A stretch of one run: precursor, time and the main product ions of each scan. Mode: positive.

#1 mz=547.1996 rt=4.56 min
97.1053:35,133.9666:33,139.0741:32,146.0989:52,147.0879:41
157.0983:32,185.0642:38,191.1057:32,196.1592:32,225.0981:32
229.1355:40,233.0811:160,245.1474:57,248.1738:35,261.1074:62
292.1596:32,307.1209:35,311.1076:32,335.1612:55,337.1030:999
338.0643:40,338.1055:222,339.1207:44,363.2037:38,504.2117:32
544.3447:41,545.2015:32,545.3127:145

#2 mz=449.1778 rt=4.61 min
89.0614:431,95.0524:276,149.0296:293,149.0631:927,150.0606:337
207.0750:309,209.0787:331,211.0861:364,227.1144:397,237.1366:271
245.1524:293,250.0924:348,288.1691:420,313.1011:304,315.1256:331
327.1452:386,341.1033:569,361.1233:271,385.1794:265,389.2159:271
391.2180:254,409.2140:282,412.2271:364,422.2076:254,431.3119:464
446.2133:265,447.1994:469,447.2364:999

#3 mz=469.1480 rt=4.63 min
95.0478:179,125.0589:153,125.1045:146,150.1132:129,153.0465:143
169.0908:146,171.1224:136,173.1248:174,189.1105:132,195.0658:120
211.0781:146,211.1289:190,227.1243:136,233.0824:355,241.7789:188
245.0742:362,261.1034:846,261.1901:132,298.1693:129,309.1844:155
314.0717:143,337.0821:153,381.1026:134,391.0867:129,436.2873:129
467.2429:240,467.2999:148,469.1434:999

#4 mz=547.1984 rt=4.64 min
149.0584:40,212.1283:21,233.0104:20,233.0759:193,234.0719:33
237.0726:24,245.0755:20,263.0775:21,275.0717:21,278.0950:21
295.1646:23,335.1813:40,337.0217:36,337.1041:999,337.2344:26
338.0718:45,338.1061:168,339.2151:33,352.1286:20,357.1967:22
385.1234:44,433.2405:24,505.2760:20,509.2705:22,540.1949:25
545.2041:35,545.2909:27,545.3271:30

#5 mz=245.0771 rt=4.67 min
97.0592:43,97.0935:51,124.0866:69,125.0872:65,141.0564:74
181.1687:35,201.1119:59,227.1338:31,228.1228:35,245.0734:999

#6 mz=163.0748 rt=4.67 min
105.0342:330,163.0729:999

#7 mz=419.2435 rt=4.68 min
126.0295:58,149.0563:46,151.0294:65,159.1162:63,173.1311:59
179.0602:59,189.1118:59,201.0949:46,211.0861:53,212.1159:58
216.9384:58,227.1160:168,245.0732:52,245.1163:66,259.1240:54
261.1506:60,321.2267:85,337.1030:52,347.2444:54,357.1780:50
373.1845:95,399.2421:100,400.2082:58,400.2428:181,417.0746:58
417.2168:47,417.2664:89,419.2437:999

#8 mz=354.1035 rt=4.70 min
97.0105:126,153.0356:193,171.1047:146,194.0835:116,203.1120:141
211.0914:92,212.1235:149,222.0873:134,229.0360:144,233.0734:90
235.1740:182,237.1487:149,239.0696:164,251.1947:92,254.1386:141
261.0683:126,277.2093:95,287.1006:136,292.1694:113,293.1377:105
319.1381:187,319.1951:108,334.2450:131,337.1960:190,352.1386:110
352.1692:154,352.2159:285,354.1043:999

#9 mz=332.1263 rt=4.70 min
94.0357:86,105.0368:179,121.0316:113,125.0947:143,143.1089:60
149.0582:999,150.0292:80,150.0649:60,151.0645:75,157.1237:51
164.9960:57,165.0553:520,166.0555:111,167.0552:68,171.1005:83
176.0988:51,182.1141:62,189.0479:53,189.1069:275,195.1214:61
229.1343:68,261.2262:63,279.2451:107,296.2366:51,313.1896:123
313.2350:53,330.2346:91,330.2626:77

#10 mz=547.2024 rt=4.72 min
95.0863:27,203.0321:39,207.0830:28,233.0792:167,251.1444:33
261.1225:40,293.2065:28,301.2180:33,309.2144:33,311.1166:27
337.1036:999,337.1823:31,337.2425:39,338.0868:87,338.1121:98
339.1050:66,340.0926:40,349.1296:26,355.0918:33,373.2105:36
376.1908:26,389.1269:29,405.2294:27,429.1494:30,517.3152:27
545.2770:91,545.3184:101,545.3531:59

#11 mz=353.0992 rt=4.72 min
93.0699:137,109.1075:160,121.1025:211,125.0962:203,165.0878:143
167.0803:140,167.1149:240,183.1180:214,195.0996:174,196.0674:174
208.1049:197,229.8846:140,233.0764:108,237.1059:120,247.1171:148
249.0609:120,263.0825:183,281.0641:143,294.1910:120,303.1410:200
311.1341:148,316.1659:157,336.2122:146,340.1963:151,351.2143:999
351.2495:574,351.3210:137,353.0945:899

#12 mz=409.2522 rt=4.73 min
105.0366:229,149.0895:178,164.1507:130,189.1348:222,195.0993:222
221.1337:137,223.0899:257,227.0969:209,234.1362:133,235.1256:185
241.2221:185,245.1338:171,263.1514:175,269.1792:274,276.1502:168
289.1713:140,303.1086:229,307.1993:140,319.1161:263,319.1844:178
362.2193:144,373.1903:133,387.1986:154,389.1584:219,389.2200:154
391.2461:133,407.2305:722,409.2486:999

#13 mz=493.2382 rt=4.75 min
132.0804:58,136.1061:71,165.0831:65,194.1621:67,251.1507:58
253.0104:59,262.0868:76,265.1088:76,267.1502:70,270.1629:64
270.1876:73,281.1266:78,287.1280:58,302.1264:65,303.2332:62
316.2312:64,337.0537:71,361.1615:63,364.1156:58,369.1767:67
399.1618:64,415.1780:59,436.2673:59,479.3230:70,491.2192:110
491.2516:136,491.2965:167,493.2360:999

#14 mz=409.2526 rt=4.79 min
111.0841:98,135.0748:100,137.0621:85,155.1044:115,171.1200:70
182.9797:92,191.0691:69,201.1451:105,205.1240:129,229.1094:91
233.0722:74,251.1249:55,257.1726:71,285.1655:73,324.1525:61
333.1056:75,333.1539:88,339.2142:112,341.1578:70,357.2433:64
359.1883:55,367.1505:71,389.2333:60,392.2526:82,393.2231:55
393.2594:62,407.2104:120,409.2465:999

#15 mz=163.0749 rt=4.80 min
105.0297:550,106.0339:183,131.0525:80,163.0721:999

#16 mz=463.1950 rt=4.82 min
97.0677:27,135.1221:28,163.0403:27,163.0782:35,173.1356:35
189.0997:27,193.1176:31,205.1901:30,211.0646:27,211.0867:31
227.0335:35,227.1287:27,233.0689:26,243.0832:32,247.1735:27
249.1052:34,261.1015:28,275.2110:41,326.1505:25,341.1562:32
347.0830:30,371.2479:28,397.2351:27,419.2070:26,461.2414:45
461.2720:50,461.3246:36,463.1958:999

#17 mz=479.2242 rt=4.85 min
158.1149:85,165.1183:98,167.0674:94,178.1324:95,187.1592:104
192.0751:81,213.0438:85,222.1294:74,233.0200:85,233.0755:999
234.0849:217,235.0776:78,241.0801:87,251.1264:101,269.0616:68
270.1507:77,284.1669:70,289.1474:71,294.8867:90,306.1797:81
311.2460:87,316.2713:70,319.1833:80,351.1325:77,352.1198:80
443.2787:83,460.2841:70,477.2645:190

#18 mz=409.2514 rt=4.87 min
109.0647:77,151.1042:78,183.1072:54,183.1257:53,191.1354:51
197.1547:71,208.0733:57,237.1114:46,249.1209:106,250.1446:54
251.1186:49,257.0385:62,269.1472:75,279.1844:48,291.1876:51
295.2293:86,297.0498:56,333.1425:65,335.1738:91,357.1801:49
357.2542:62,367.1657:57,371.2587:56,373.1564:64,387.2061:52
391.2047:100,407.2212:142,409.2557:999

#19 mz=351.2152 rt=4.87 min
142.0622:72,147.0996:66,156.0764:68,163.0542:60,163.0777:76
177.0889:63,181.1255:69,184.9972:56,193.1096:78,196.1049:71
203.0420:57,207.0778:65,219.1037:57,223.0910:69,245.0537:75
277.1415:75,290.1232:71,291.1833:57,295.0730:78,305.2216:75
331.0400:77,331.1106:57,333.1841:85,335.1285:58,335.1939:61
349.1260:63,349.1997:207,351.2167:999

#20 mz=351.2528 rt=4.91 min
85.0635:119,95.0847:106,97.0890:77,99.0819:109,107.0950:85
109.0776:86,131.0859:176,149.1124:93,161.1323:106,163.1066:94
175.1533:119,180.1090:77,182.0821:86,187.1348:185,197.0795:123
208.1044:106,231.2014:106,253.1406:86,274.1466:79,277.2218:85
291.2026:82,298.1499:116,318.2505:77,335.1942:86,349.1151:113
349.1891:274,349.2307:190,351.2498:999

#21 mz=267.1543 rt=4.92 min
105.0303:110,108.0861:72,133.0856:73,139.0235:48,147.1144:85
149.0966:69,159.1149:20,163.0812:67,164.0858:71,193.1273:42
196.0425:49,203.0501:49,213.1435:26,251.1689:76,257.0322:39
265.1189:50,267.1538:999

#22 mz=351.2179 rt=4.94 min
91.0440:184,93.0715:242,111.0847:287,117.0896:202,133.1064:139
137.0898:278,159.0700:170,176.1532:488,181.0810:269,208.0984:215
231.1288:197,247.1620:170,249.0754:202,259.1707:233,259.2021:416
260.2022:152,278.1901:237,289.1781:179,289.2028:206,295.2074:282
308.0529:219,308.1924:228,323.1601:323,327.1505:139,333.2893:152
335.1891:273,335.2259:210,349.1935:999

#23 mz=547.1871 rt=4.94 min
81.0705:36,95.0502:46,113.0569:45,163.0431:44,195.0475:35
222.1285:46,227.1271:50,233.0806:319,315.1284:37,333.1768:77
335.0920:98,335.2159:50,337.0193:46,337.1004:999,337.1908:49
338.1010:130,339.1595:37,339.2208:43,365.1385:39,390.2257:70
415.2387:66,427.2697:34,526.3287:46,529.2676:44,529.3365:38
545.2173:38,545.2926:48,545.3395:77

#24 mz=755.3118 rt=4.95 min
155.0835:35,169.0990:39,193.0940:34,195.1229:59,227.1355:55
253.1557:97,254.1644:36,314.1757:49,409.0744:32,443.2098:35
445.2370:37,447.2573:46,455.1616:41,455.1939:46,456.2156:41
515.2202:32,575.1796:47,575.2575:62,635.1658:33,635.2432:74
635.2817:82,636.2722:37,695.2567:208,695.3005:204,696.1829:36
696.2920:101,697.2857:48,755.3074:999

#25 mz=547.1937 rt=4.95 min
175.1150:35,189.0989:31,217.1448:50,233.0795:256,234.0892:44
261.0986:37,307.1936:56,335.1844:33,335.2101:46,336.2218:32
337.0122:49,337.1011:999,338.1064:208,339.1038:72,345.1553:33
348.1809:30,355.2137:39,361.2289:38,371.1197:35,385.1694:32
417.2202:40,431.2029:32,463.3018:37,504.7406:35,509.3149:34
527.2778:36,545.2820:84,545.3395:113

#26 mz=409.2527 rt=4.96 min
123.0363:74,125.0978:81,138.1349:64,153.0901:112,163.0728:85
164.0885:75,166.0803:68,167.0672:71,175.1490:111,177.1125:80
183.0916:92,195.0257:91,197.1187:71,223.0920:84,263.1988:77
265.1959:73,269.1329:61,277.2075:77,285.1885:74,339.1898:73
371.2608:77,379.1104:87,381.1498:63,390.1923:100,391.1968:78
393.2215:71,393.2660:71,409.2484:999

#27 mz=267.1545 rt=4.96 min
112.9862:48,139.0436:242,141.1323:354,167.0706:230,168.0805:214
178.0944:274,183.0494:121,184.1012:205,191.1714:48,195.0597:210
197.0176:338,203.1783:137,209.0521:294,222.1798:145,249.1507:181
249.1924:218,250.1844:338,251.1522:242,251.1969:60,265.1838:250
265.2048:181,267.1533:999

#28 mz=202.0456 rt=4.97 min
139.0653:999,181.0611:500,183.1476:178,185.1007:577,191.0489:122

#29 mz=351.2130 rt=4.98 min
95.0794:103,120.0816:105,143.1070:80,149.0549:61,167.1041:82
169.0582:177,177.0829:80,179.1117:70,187.1544:98,207.0989:114
228.0824:120,231.1233:80,233.0795:64,237.0827:61,244.0325:80
251.1644:62,260.2128:61,264.9418:112,273.1318:73,288.1839:70
291.1896:95,297.2299:116,333.2115:139,333.3149:91,349.1930:152
349.2307:185,349.2785:77,351.2103:999

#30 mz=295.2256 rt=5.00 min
95.0870:200,99.0804:99,105.0722:92,121.0931:135,141.1287:164
142.1311:99,147.1170:166,149.1354:125,151.0876:101,163.1102:205
164.1160:99,175.1445:125,177.1112:125,177.1593:123,179.1391:166
189.1101:746,190.1190:130,195.1349:108,199.1457:113,210.1522:111
233.2295:118,243.2054:113,259.1932:171,261.2146:184,277.2191:999
278.2258:222,279.2317:427,295.2226:606

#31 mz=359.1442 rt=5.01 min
105.0264:129,125.0892:118,147.0427:160,148.0432:202,149.0595:217
161.0784:99,163.0746:567,181.1234:276,191.0761:131,211.1060:97
221.1095:116,243.0993:114,245.0821:133,249.1391:89,265.0428:152
273.1390:145,281.1772:103,304.2175:162,305.1844:141,305.2219:105
322.1946:112,323.1813:131,325.2320:97,337.1223:112,339.1995:89
341.2779:97,357.1877:110,359.1436:999

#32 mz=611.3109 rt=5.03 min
119.0317:31,121.0705:33,193.0668:28,197.0690:29,199.0832:34
219.0993:33,221.9203:31,227.1331:51,247.0768:36,301.0934:33
301.1552:29,302.1651:33,329.1567:43,335.2118:39,337.1057:62
337.2402:40,365.0720:28,365.1187:57,365.1426:39,391.1982:29
423.1856:110,424.2158:33,437.2182:98,566.2599:30,608.3707:33
609.2516:37,609.3704:39,611.3019:999

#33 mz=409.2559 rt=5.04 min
97.0691:74,105.0694:58,107.0505:58,170.0247:49,203.1488:71
224.1372:56,238.1098:86,239.1805:60,247.0727:55,258.0856:48
275.1470:63,281.1555:50,285.2126:56,287.1099:58,305.1960:63
307.0769:52,307.2255:67,313.2174:49,333.1961:63,339.2208:54
340.2249:64,367.1159:50,385.1897:54,391.2335:82,392.1874:49
393.3286:82,407.2246:137,409.2571:999

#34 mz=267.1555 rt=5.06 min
74.9559:130,95.0869:98,97.0641:110,139.1119:105,141.1071:120
149.0944:134,163.0775:239,191.1017:156,191.1654:130,193.0507:107
207.0941:100,239.1848:127,245.0511:115,247.0939:117,247.1644:68
249.0484:100,249.1564:156,258.9769:127,265.0533:147,265.2206:130
267.1581:999

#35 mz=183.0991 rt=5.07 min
95.0466:194,97.9733:135,105.0695:143,109.0328:222,111.1342:55
123.0750:135,125.0604:250,141.9642:408,144.0487:159,159.9523:170
165.0880:214,183.0984:999

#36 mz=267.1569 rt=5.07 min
96.0947:93,97.0433:125,123.0783:36,149.0583:119,207.0820:135
208.0358:174,230.1981:104,237.1129:99,238.1337:44,249.1271:99
249.2255:70,250.1236:176,250.1603:122,267.1581:999

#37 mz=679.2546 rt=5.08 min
335.2214:116,336.2248:28,337.1030:561,337.2305:34,338.1091:125
351.2015:23,365.0356:31,365.1366:999,365.1894:30,366.1382:269
367.0982:21,367.1381:35,367.2043:29

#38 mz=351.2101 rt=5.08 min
133.1013:127,135.0425:60,166.0595:171,189.0908:115,205.1150:110
207.0399:71,209.0762:90,215.0246:115,225.1120:69,238.0723:75
239.0942:110,262.1788:98,263.0856:102,263.2387:89,275.1183:73
275.1762:156,276.1310:98,280.2151:75,291.1802:71,304.1407:115
305.1814:75,307.2372:87,333.1675:135,334.2075:85,335.1876:119
349.1522:167,349.1906:233,351.2122:999

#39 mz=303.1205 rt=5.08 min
116.1105:152,125.0979:114,145.0484:106,173.1098:120,179.1086:152
185.0928:27,193.0700:106,203.1659:79,204.7832:98,207.1577:77
227.1995:73,267.1130:98,267.1714:104,269.1568:100,281.1043:104
283.2287:127,285.1748:100,285.2150:129,301.0724:83,301.1821:96
303.1244:999

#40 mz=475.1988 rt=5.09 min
106.0330:292,117.0921:579,118.0951:242,149.0499:616,161.0395:264
163.0630:524,163.0789:634,193.0902:999,207.0676:237,211.0950:242
233.0642:383,235.0976:310,251.1324:246,257.0923:251,262.1166:328
265.1010:470,265.1751:242,267.1611:461,293.2100:255,341.0816:442
342.0832:251,343.1207:246,399.1507:237,415.1794:260,455.2888:287
473.2255:502,473.2697:575,473.3707:511

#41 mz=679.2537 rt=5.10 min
335.2149:87,337.0945:345,337.1748:27,338.1083:63,339.1124:30
363.1983:28,363.2134:29,365.1347:999,365.2110:27,366.0848:43
366.1399:233,367.1403:39,367.1978:57,677.3688:22,677.4117:39

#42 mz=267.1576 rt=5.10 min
135.0871:168,150.1257:168,153.0858:221,205.1250:171,215.0137:136
225.0036:107,227.0601:152,247.2354:202,248.1723:101,251.2069:111
265.1098:202,265.1979:133,267.1564:999

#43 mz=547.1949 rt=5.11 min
115.9601:32,127.0740:46,167.1042:52,191.0150:32,192.1212:33
195.1038:35,231.1395:32,233.0718:217,234.0911:63,245.0412:30
245.1241:36,261.0981:35,267.1215:57,303.1156:30,305.1242:39
335.1898:36,335.2264:154,336.8224:30,337.0024:40,337.0449:141
337.1004:999,337.1671:44,338.0401:64,338.1078:142,365.1856:30
367.1347:34,545.1827:34,545.3508:85

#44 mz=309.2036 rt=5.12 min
95.0498:159,107.0895:164,133.1035:103,177.1255:106,181.0806:177
184.0046:146,201.0399:124,228.0907:149,237.1380:119,239.1054:182
251.1224:98,251.1631:169,251.1988:106,253.1317:154,263.1888:154
264.2058:121,271.8093:116,273.1783:126,279.8771:98,282.1919:124
287.2441:114,290.2217:116,291.1998:999,292.1913:207,293.1992:346
294.2183:119,307.1776:214,307.2248:177

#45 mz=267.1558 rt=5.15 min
109.1006:684,125.0480:999,143.1039:369,151.0362:629,215.1745:602
224.1483:274,231.1420:958,245.0758:671,249.1365:602,249.1794:972
251.1833:479

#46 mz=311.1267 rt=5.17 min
85.0668:168,106.0372:91,109.0567:98,111.0842:101,113.0589:108
123.1010:87,125.0681:119,129.0335:119,137.0835:140,153.0933:112
156.1034:89,180.0930:107,189.1304:108,195.1152:101,199.0745:231
208.0988:152,211.1741:121,227.1434:94,263.1760:105,265.1867:112
275.2053:275,277.1977:142,291.1935:336,293.1350:93,293.2096:185
295.2207:150,309.2027:483,311.1276:999

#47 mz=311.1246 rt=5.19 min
107.0863:176,123.0811:129,155.1518:261,165.1244:290,167.0898:181
171.0692:166,171.0976:137,177.0477:150,179.1443:178,180.0977:127
191.1420:254,229.1000:137,252.1686:140,265.1397:132,275.1748:129
275.1986:264,276.2105:173,277.1726:220,277.2081:303,277.2228:251
285.0756:199,291.1889:295,293.2008:137,293.2216:166,295.1826:360
295.2241:999,309.1713:204,309.2112:344

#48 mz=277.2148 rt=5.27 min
93.0730:766,97.0628:739,121.0626:657,137.1322:725,147.1192:383
149.0863:629,173.0590:698,175.1401:561,183.1000:794,204.1777:944
205.1016:370,217.1638:561,218.1232:999,223.1364:274,227.1426:903
233.2066:287,241.1824:301,249.2042:465,260.2081:424,261.1432:958
261.1881:370,275.2767:548

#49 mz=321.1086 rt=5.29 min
97.0672:87,110.9769:111,112.9084:67,145.0845:90,163.1054:63
165.1312:69,171.1203:99,217.1498:64,218.1495:76,230.0087:52
235.0166:66,241.1841:73,247.1238:63,259.1640:79,267.7170:21
273.1795:63,279.1098:66,301.1924:27,301.2317:69,305.1819:90
319.3115:118,321.1070:999

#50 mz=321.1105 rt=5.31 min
151.9068:185,188.0721:190,211.0307:144,213.0961:99,213.8252:52
217.1190:127,219.0988:63,220.8885:94,253.2591:135,261.1173:91
261.1791:132,265.2677:119,268.1817:127,271.0644:138,271.2812:102
276.2192:138,283.2802:243,285.2483:108,295.0562:168,301.1439:44
301.2677:44,302.3001:127,303.1844:185,319.1528:80,319.2104:113
319.2501:124,319.3005:999

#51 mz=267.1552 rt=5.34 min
111.0698:105,129.0935:200,137.1458:55,151.1525:210,167.1098:210
168.1137:163,215.0973:139,232.1711:114,245.0408:148,247.2393:123
249.1479:228,249.1836:484,251.1745:200,251.1940:133,265.2462:197
267.1543:999

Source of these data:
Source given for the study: environmental samples
MS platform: maXis
This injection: method: reverse phase C18, positive ESI, maXis II; treatment: cadaver decomposition; material: soil swab near human cadaver; setting: temperate forest facility
Dataset: Postmortem interval prediction using metabolomics - Soil samples during body decomposition
